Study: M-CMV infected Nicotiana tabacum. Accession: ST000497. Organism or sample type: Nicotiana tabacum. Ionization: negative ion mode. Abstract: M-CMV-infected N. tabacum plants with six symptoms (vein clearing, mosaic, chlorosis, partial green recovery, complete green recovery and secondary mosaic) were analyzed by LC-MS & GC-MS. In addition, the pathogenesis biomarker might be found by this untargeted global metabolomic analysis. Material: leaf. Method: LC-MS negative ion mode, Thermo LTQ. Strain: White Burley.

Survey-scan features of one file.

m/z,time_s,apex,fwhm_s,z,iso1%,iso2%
422.8,37,5.9e3,3,-,-,-
406.0,37,5.9e3,6,-,-,-
520.9,37,5.7e3,4,-,-,-
445.1,37,5.6e3,5,-,-,-
436.0,37,5.3e3,5,-,-,-
155.0,37,5.2e3,1,-,-,-
221.0,37,4.8e3,8,-,-,-
576.9,37,3.8e3,2,-,-,-
384.0,38,9.9e3,2,-,-,-
141.0,38,9.5e3,2,-,-,-
270.1,38,8.0e3,4,-,-,-
220.0,38,8.0e3,2,-,-,-
342.8,38,6.9e3,2,-,-,-
351.0,38,6.4e3,2,-,-,-
272.0,38,6.3e3,2,-,-,-
241.0,38,6.2e3,2,-,-,-
182.0,38,6.1e3,2,-,-,-
307.0,38,5.8e3,7,-,-,-
779.9,38,5.3e3,4,-,-,-
857.0,38,5.3e3,2,-,-,-
951.4,38,5.1e3,2,-,-,-
530.9,38,5.0e3,6,-,-,-
574.8,38,4.9e3,3,-,-,-
422.1,38,4.8e3,4,-,-,-
606.9,38,4.3e3,2,-,-,-
840.8,38,4.3e3,4,-,-,-
755.8,38,4.0e3,3,-,-,-
948.1,38,4.0e3,4,-,-,-
297.0,38,3.9e3,2,-,-,-
834.2,38,3.9e3,4,-,-,-
771.1,38,3.8e3,5,-,-,-
651.1,38,3.8e3,1,-,-,-
728.8,38,3.8e3,4,-,-,-
492.7,38,3.8e3,2,-,-,-
745.3,38,3.7e3,4,-,-,-
793.7,38,3.7e3,2,-,-,-
764.0,38,3.6e3,1,-,-,-
871.7,38,3.6e3,4,-,-,-
908.7,38,3.3e3,2,-,-,-
536.9,38,3.3e3,3,-,-,-
